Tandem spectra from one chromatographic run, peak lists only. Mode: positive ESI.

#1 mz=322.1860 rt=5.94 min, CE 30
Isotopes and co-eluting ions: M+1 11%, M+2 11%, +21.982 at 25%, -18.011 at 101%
strong (>30%): 51.7809 75.1165 193.5010 287.8517

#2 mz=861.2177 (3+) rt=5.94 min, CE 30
strong (>30%): 202.1068 216.1229 861.2213
medium (5-30%): 184.0731 285.1812 485.2810 533.3297 790.1717 1143.2162 1200.2355

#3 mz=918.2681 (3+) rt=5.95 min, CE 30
strong (>30%): 918.2725
medium (5-30%): 202.1069 285.1816 385.2688 476.3170 517.3536 617.9073 817.5433 1284.8217 1435.9127

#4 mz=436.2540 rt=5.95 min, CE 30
strong (>30%): 149.0232 167.0334
medium (5-30%): 71.0855 89.9316 119.1545 303.1426

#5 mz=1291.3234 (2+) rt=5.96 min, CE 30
strong (>30%): 216.1227 285.1817 1292.8300
medium (5-30%): 184.1699 202.1072 298.2014 367.2598 385.2698 581.3827 2002.2838

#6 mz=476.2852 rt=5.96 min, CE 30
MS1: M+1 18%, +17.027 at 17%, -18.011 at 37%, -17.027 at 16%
strong (>30%): 59.0603 88.1121 112.1003 118.9387 161.1986 268.7652

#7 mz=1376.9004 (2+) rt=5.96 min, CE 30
strong (>30%): 1376.9037
medium (5-30%): 202.1090 285.1820 367.2580 385.2674 467.3483 568.3638 1185.2728 1225.7959 2285.4998

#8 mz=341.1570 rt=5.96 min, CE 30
strong (>30%): 68.1181 90.5716 123.0803 157.2998 216.4246 221.8244 263.6833 341.1556

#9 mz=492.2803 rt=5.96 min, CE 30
strong (>30%): 59.0601 88.1119 98.0761 102.1276 359.8568

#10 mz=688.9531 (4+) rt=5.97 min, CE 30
strong (>30%): 688.9523
medium (5-30%): 202.1082 325.7234 334.7276 476.3170 585.3752 601.3906 856.8754 857.2062 868.5497

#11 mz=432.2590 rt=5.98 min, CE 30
strong (>30%): 88.1120 123.0804 159.0640
medium (5-30%): 103.0089 214.7511 385.0394

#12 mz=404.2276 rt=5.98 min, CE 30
strong (>30%): 52.0377 59.0605 88.1122
medium (5-30%): 233.7650

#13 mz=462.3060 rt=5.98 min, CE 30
strong (>30%): 59.0602 88.1120 102.1278 278.1537 318.1970 353.8864

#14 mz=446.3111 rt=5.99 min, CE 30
strong (>30%): 59.0603 88.1122 262.3099 322.0703 383.1890
medium (5-30%): 162.9043

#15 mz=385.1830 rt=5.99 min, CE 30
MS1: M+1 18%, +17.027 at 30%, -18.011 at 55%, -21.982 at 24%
strong (>30%): 52.8931 97.0645 107.0862 123.0802 187.8352 372.8183

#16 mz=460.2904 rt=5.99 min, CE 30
strong (>30%): 88.1120 102.1278 119.0856 232.7936 292.1165 348.1810
medium (5-30%): 135.0802 260.7955

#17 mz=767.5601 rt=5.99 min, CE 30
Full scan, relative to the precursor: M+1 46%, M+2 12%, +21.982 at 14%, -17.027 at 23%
strong (>30%): 184.0730 464.2835
medium (5-30%): 84.0804 113.1430 126.0224 305.2458 339.2692 356.1892 465.2895

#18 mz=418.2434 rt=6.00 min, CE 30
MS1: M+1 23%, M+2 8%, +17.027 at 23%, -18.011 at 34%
strong (>30%): 59.0606 67.9749 74.0964 88.1122 94.1103 183.1721 241.0647 263.2129

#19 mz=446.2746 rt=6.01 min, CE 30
strong (>30%): 88.1117
medium (5-30%): 123.0795 138.0261 299.8028

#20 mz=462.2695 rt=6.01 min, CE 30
strong (>30%): 59.0602 88.1119 97.0648 101.0597 219.7856

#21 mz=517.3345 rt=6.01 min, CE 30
strong (>30%): 59.0601 123.1172
medium (5-30%): 144.6802 202.1062

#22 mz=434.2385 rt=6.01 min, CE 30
strong (>30%): 65.0948 69.0904 88.1121 193.8672

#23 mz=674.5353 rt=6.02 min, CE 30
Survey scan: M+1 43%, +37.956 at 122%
strong (>30%): 184.0736 353.2494
medium (5-30%): 104.0560 173.8891 335.2374 371.2585

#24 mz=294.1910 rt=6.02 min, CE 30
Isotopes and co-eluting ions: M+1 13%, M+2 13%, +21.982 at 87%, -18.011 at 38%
strong (>30%): 117.2782

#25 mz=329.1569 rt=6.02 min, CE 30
strong (>30%): 88.1118 127.0176 169.0030 188.8714

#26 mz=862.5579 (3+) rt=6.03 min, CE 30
strong (>30%): 184.0732
medium (5-30%): 862.5524
weak (<5%): 184.1697 202.1085 216.1231 285.1827 569.3685 679.4912 790.5136 828.5383

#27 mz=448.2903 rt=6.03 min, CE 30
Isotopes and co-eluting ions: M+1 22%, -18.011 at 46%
strong (>30%): 88.1122
medium (5-30%): 129.0907 150.9277 161.8116

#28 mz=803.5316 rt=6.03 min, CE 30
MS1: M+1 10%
strong (>30%): 184.0732
medium (5-30%): 86.0964 185.0767 186.0775 768.4913
weak (<5%): 124.9997

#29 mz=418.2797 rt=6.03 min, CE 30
strong (>30%): 59.0604 88.1118 99.0438 118.7854 120.6374

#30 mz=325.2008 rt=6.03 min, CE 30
strong (>30%): 57.9614 109.1007 124.0019 129.0895 277.8281 300.7009

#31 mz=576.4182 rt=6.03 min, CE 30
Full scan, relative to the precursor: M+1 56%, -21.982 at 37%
strong (>30%): 88.1119 118.1231
medium (5-30%): 322.3786

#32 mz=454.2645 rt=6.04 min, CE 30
strong (>30%): 88.1121 97.0764 130.8930 193.8750

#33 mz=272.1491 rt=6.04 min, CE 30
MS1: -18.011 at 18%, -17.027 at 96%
strong (>30%): 111.0435 167.1070 255.1220 272.1457

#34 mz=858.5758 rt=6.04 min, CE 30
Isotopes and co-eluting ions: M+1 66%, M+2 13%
strong (>30%): 184.0732
weak (<5%): 266.2091 324.0538 632.1255 772.6185

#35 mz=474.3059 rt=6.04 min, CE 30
strong (>30%): 59.0606 88.1118 140.0672 202.7717 453.0945

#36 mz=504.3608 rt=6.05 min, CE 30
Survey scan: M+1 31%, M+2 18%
strong (>30%): 88.1121 180.0811 251.2999 347.1774 403.2408
medium (5-30%): 111.0810 325.1734 361.8023

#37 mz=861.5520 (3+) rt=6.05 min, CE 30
strong (>30%): 184.0735 861.5534
medium (5-30%): 184.1699 202.1079 216.1228 284.1844 568.3746 759.5004 768.4715 790.1790

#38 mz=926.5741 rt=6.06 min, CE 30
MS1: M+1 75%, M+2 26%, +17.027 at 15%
strong (>30%): 328.2635
medium (5-30%): 130.8881 184.0742 329.2664
weak (<5%): 516.2208 665.9990

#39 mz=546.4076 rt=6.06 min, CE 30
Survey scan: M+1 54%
strong (>30%): 88.1118
medium (5-30%): 68.2136 68.8454 74.7837 77.7623 78.6661 109.2660 143.0343

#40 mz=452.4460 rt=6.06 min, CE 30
strong (>30%): 133.0862 452.4476
medium (5-30%): 63.9355 80.0558 123.0804 267.1121 330.7668 352.3594

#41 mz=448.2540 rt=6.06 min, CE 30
strong (>30%): 59.0601 88.1120
medium (5-30%): 99.0435 306.8712

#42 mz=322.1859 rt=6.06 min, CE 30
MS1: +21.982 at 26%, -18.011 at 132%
strong (>30%): 54.4086 84.5477 94.0377 95.0256

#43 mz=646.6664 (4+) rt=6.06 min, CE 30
strong (>30%): 202.1068 216.1238 242.1196 367.1059 476.3227 555.6742 568.3512 646.6694 1222.8359 1961.7025

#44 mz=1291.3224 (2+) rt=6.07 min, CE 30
strong (>30%): 1291.3281
medium (5-30%): 184.1696 202.1082 216.1234 285.1810 298.2018 367.2585 1133.7305 1140.7114 2285.4226

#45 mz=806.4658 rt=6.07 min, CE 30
strong (>30%): 184.0732
medium (5-30%): 86.0964 166.1593 202.1079 367.2609 623.4648 747.4610 768.4815 770.4963
weak (<5%): 185.0773

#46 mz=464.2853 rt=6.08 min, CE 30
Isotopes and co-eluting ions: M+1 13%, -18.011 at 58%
strong (>30%): 71.1519 73.4049 212.1707 303.2487 343.4849

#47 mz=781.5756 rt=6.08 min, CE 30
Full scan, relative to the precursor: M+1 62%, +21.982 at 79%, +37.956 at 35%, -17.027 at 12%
strong (>30%): 184.0731
medium (5-30%): 339.2702 464.2828
weak (<5%): 103.0586 126.0219 185.0761 238.2288 409.3997

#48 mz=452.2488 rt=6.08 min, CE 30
strong (>30%): 63.9624 94.8359 99.0449 100.6909 158.5365 282.2633 358.4626

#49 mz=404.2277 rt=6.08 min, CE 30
strong (>30%): 55.8116 72.2855 88.1120 96.1686 99.0442 101.0592

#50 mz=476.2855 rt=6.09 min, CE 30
strong (>30%): 347.1764 403.2397
medium (5-30%): 59.0604 69.9102 74.0901 172.1158 254.9458 291.1155 348.1798 459.3004

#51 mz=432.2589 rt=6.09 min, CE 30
strong (>30%): 88.1120
medium (5-30%): 129.0332 208.2526 274.0480

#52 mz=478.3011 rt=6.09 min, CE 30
strong (>30%): 88.1120
medium (5-30%): 83.0400 322.0518 435.6516

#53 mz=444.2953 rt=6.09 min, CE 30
strong (>30%): 88.1123 179.0128 182.1311 266.9824

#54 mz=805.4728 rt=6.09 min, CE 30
strong (>30%): 184.0730
medium (5-30%): 123.1172 166.1591 185.0756 186.0783 202.1070 216.1220 217.1255 285.1824 769.4945

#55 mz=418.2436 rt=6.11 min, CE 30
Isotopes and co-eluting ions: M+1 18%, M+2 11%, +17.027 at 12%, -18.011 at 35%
strong (>30%): 59.0605 76.0671 88.1119 279.2162 311.0623

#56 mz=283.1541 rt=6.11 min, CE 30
strong (>30%): 60.0326 60.9865 97.8650 107.9919 122.0070 158.9666 161.8259 168.1281 219.2109 230.8725

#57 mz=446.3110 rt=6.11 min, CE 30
strong (>30%): 88.1121 102.1276 104.4663
medium (5-30%): 86.1285 117.5131 124.0322

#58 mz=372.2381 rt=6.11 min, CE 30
strong (>30%): 55.4905 73.5488 88.1121 122.9852 264.2502

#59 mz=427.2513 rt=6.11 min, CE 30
strong (>30%): 265.0728 427.2501
medium (5-30%): 59.0602 93.0323 119.9163 123.0686 129.8297 194.9964 327.3062

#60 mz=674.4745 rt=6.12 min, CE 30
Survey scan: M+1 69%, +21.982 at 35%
strong (>30%): 184.0730
medium (5-30%): 91.1942 202.6566 219.4174 327.5691

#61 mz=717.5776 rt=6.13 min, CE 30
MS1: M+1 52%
strong (>30%): 414.2986
medium (5-30%): 184.0733 201.1624 215.1765 225.9146 339.2711 489.0725 576.0306

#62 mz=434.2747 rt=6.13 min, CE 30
strong (>30%): 51.0160 59.0602 74.0965 88.1121 109.1398 128.8866 313.2522 324.0054 340.3373

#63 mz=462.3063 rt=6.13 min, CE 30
strong (>30%): 57.9503 88.1123 99.0436 102.1276 115.0756 141.9078 223.9092 297.7990 307.0347 403.9427

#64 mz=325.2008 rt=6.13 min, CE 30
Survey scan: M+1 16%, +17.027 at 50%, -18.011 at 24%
strong (>30%): 52.6764 69.5535 77.9800 80.2545 150.1861

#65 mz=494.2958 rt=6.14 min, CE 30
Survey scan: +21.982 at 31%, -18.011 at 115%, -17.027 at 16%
strong (>30%): 85.9317 93.1143 97.0643 117.8968 283.0335 306.6983 349.8022 390.0761

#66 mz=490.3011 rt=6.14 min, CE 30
strong (>30%): 59.0603 88.1120 377.8275
medium (5-30%): 62.9924 180.2192

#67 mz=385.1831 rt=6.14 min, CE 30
strong (>30%): 88.1121 97.0650 109.0650 116.0954

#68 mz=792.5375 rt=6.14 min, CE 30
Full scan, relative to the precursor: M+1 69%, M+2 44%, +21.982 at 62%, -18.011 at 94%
strong (>30%): 184.0732
medium (5-30%): 130.6595 131.1823 617.5112
weak (<5%): 318.7085

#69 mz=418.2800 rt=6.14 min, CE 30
strong (>30%): 88.1120 99.0438 114.8539 216.2699 219.9781

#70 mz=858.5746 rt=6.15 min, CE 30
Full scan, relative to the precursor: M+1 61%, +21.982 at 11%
strong (>30%): 184.0732
medium (5-30%): 675.4985
weak (<5%): 225.0195 272.9753 493.5316 574.8361

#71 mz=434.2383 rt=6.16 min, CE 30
strong (>30%): 51.6754 55.7938 59.0601 68.5478 69.3635 88.1119 97.0655 251.4814

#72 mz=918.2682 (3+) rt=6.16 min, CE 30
strong (>30%): 918.2715
medium (5-30%): 202.1078 285.1812 385.2698 476.3168 517.8584 617.9056 817.2134 817.5388 1151.7338

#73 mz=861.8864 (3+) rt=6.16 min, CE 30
strong (>30%): 184.0729 216.1229 861.8846
medium (5-30%): 184.1696 202.1075 284.1868 285.1806 485.2837 533.3330 768.4619

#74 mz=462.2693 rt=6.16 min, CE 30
strong (>30%): 56.6825 59.0603 62.2574 63.6031 74.8546 75.5673 80.7413 88.1119 102.1276 125.8192

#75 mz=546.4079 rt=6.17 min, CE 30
strong (>30%): 57.9852 59.0603 88.1119 501.8423 546.4021

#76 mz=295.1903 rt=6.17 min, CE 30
strong (>30%): 81.0699 123.0805

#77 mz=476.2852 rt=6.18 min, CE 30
strong (>30%): 59.0602 64.3492 108.2250 110.5231 126.8342 193.6047 338.1557

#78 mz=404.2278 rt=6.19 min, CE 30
strong (>30%): 88.1124 97.0643 321.1654 321.7230 327.6520

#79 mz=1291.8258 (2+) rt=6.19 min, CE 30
strong (>30%): 1291.8303
medium (5-30%): 184.1694 202.1075 216.1231 285.1801 298.2007 367.2601 385.2708 499.3017 1141.2388

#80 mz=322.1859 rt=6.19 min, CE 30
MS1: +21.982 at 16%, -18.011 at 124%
strong (>30%): 54.3921 65.1741 92.6050 126.9644 147.6277 152.2267 247.4344

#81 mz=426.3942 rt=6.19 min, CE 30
strong (>30%): 281.4413 326.3035 426.3954

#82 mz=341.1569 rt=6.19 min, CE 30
strong (>30%): 54.6606 341.1547

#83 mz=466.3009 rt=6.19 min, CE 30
strong (>30%): 105.9306 175.5673 276.6945 357.8185

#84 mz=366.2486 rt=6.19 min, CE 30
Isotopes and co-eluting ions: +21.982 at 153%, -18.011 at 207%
strong (>30%): 56.2749 63.6572 68.3539 73.7030 82.4184 169.1432 169.2064 298.4482

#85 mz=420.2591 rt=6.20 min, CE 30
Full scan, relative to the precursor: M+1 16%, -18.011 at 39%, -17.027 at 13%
strong (>30%): 58.0734 71.0856 88.1121 172.1749 390.1659

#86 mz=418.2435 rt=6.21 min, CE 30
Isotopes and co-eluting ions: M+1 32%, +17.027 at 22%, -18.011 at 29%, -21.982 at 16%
strong (>30%): 59.0603 74.0965 88.1121 97.0643

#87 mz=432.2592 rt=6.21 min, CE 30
strong (>30%): 88.1121 119.0867
medium (5-30%): 123.0801 260.7497

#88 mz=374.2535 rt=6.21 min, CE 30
strong (>30%): 59.0603 88.1119 99.0436 213.1139

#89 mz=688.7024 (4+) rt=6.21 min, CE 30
strong (>30%): 476.3177 688.7017
medium (5-30%): 260.2511 278.5503 334.7292 534.3536 856.8765

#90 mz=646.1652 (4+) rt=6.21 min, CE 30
strong (>30%): 202.1075 216.1223 646.1660
medium (5-30%): 284.6844 334.7278 476.3179 485.2863 567.3658 592.8907 593.1404

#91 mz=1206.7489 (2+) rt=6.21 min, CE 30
strong (>30%): 216.1230 1206.7526
medium (5-30%): 166.1586 202.1073 285.1803 298.2011 499.3028 581.3798 782.4788 2116.3191

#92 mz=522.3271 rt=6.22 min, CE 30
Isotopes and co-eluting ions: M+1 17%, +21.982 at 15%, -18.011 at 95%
strong (>30%): 88.1119 169.3416 346.2242

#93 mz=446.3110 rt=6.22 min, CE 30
strong (>30%): 69.5003 84.7062 88.1121 123.0808
medium (5-30%): 71.0943 280.6221

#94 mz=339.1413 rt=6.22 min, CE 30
strong (>30%): 81.9516 115.9975 339.1384

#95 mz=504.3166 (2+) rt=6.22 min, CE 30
strong (>30%): 111.0813 120.1711 120.4972 134.4630 153.1741 181.3629 191.7295 263.2432 359.2909 390.0469

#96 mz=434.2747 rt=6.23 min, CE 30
strong (>30%): 50.0574 59.0602 88.1122 99.0442 113.1302 169.0860
medium (5-30%): 64.0559

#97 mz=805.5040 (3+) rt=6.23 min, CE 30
strong (>30%): 184.0732 216.1229 805.5007
medium (5-30%): 202.1069 285.1820 485.2868 533.3323 733.7952 1058.1580 1058.6597

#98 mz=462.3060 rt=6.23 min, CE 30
strong (>30%): 59.0603 88.1121 97.0650 102.1275 172.1487 328.9184

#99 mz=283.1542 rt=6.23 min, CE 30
strong (>30%): 50.0314 50.0349 283.1530

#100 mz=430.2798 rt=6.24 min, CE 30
strong (>30%): 88.1120 91.9808 102.1275 123.0802 308.0862

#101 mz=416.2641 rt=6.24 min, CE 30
strong (>30%): 59.0604 88.1120 146.4560 304.9583

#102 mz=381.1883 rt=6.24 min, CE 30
strong (>30%): 63.0916 110.9644 115.6072 227.3560 271.5423 354.5292 381.1900

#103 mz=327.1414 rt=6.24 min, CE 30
strong (>30%): 161.8216 167.8785 173.9898

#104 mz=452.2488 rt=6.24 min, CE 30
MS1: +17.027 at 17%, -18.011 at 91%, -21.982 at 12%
strong (>30%): 59.0603 94.9243 97.0644 100.9666 133.0869

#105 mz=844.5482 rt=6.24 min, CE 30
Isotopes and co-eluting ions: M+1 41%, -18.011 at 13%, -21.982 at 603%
strong (>30%): 184.0731 661.4799
medium (5-30%): 146.9820 185.0766 662.4863 785.4713 844.5365
weak (<5%): 238.8888 481.5243 592.1885

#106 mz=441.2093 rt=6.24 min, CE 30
strong (>30%): 59.0605 81.0172 102.0917 123.0421 143.1628 219.8319 441.2041

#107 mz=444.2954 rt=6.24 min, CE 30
strong (>30%): 59.0604 88.1123 199.9859 255.0356 297.9269

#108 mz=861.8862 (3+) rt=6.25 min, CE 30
strong (>30%): 184.0734 861.8835
medium (5-30%): 184.1698 202.1069 216.1228 284.1859 285.1798 426.2714 568.3655 790.1780

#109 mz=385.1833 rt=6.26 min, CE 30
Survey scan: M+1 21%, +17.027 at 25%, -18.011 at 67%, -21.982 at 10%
strong (>30%): 59.0602 83.0332 97.0653 123.0410 191.2043 255.1225 281.0681

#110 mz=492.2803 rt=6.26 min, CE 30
strong (>30%): 59.0604 74.0964 88.1119 99.0438 101.0591 102.1275 280.3284
medium (5-30%): 92.0557 173.0159

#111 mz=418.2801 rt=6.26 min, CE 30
strong (>30%): 59.0602 66.9924 74.0962 88.1117 273.0328 287.8447

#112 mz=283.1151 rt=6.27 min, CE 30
strong (>30%): 68.6303 85.4728 109.8163 123.0802 156.4493 283.1138

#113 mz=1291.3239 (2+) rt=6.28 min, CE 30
strong (>30%): 184.1696 1291.3339
medium (5-30%): 202.1073 216.1237 285.1824 298.2032 367.2580 499.3002 650.4453 1292.8286

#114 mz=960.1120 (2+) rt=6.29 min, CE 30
strong (>30%): 166.1586 942.1246 942.6254 943.1251
medium (5-30%): 202.1078 367.2592 385.2709 750.4996 1718.0938 1719.0835

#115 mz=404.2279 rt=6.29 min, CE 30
strong (>30%): 88.1120
medium (5-30%): 99.0438 246.1034 258.7143

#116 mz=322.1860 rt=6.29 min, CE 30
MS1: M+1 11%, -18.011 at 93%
strong (>30%): 68.9332 72.0563 79.9958 94.9107 97.9203 114.1279 206.8761 228.8046 268.9166 316.7766

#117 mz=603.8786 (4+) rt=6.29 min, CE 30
strong (>30%): 216.1239 284.6846 391.7444 426.2795 545.0144 550.3521 550.6017 550.8483 603.8848 768.4600

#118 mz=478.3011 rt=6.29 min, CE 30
strong (>30%): 59.0602 88.1119
medium (5-30%): 59.0922 82.6584 99.0441 100.2454 102.2059 104.6155 219.4718 418.6175

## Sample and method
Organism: Caenorhabditis elegans
Mass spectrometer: Thermo Orbitrap ID-X Tribrid
Method: positive mode lipidomics, C18
Genotype: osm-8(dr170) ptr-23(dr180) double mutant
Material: whole worms (day 1 adults)
Time: day 1 adult
Medium: NGM plates with OP50, 51 mM NaCl
This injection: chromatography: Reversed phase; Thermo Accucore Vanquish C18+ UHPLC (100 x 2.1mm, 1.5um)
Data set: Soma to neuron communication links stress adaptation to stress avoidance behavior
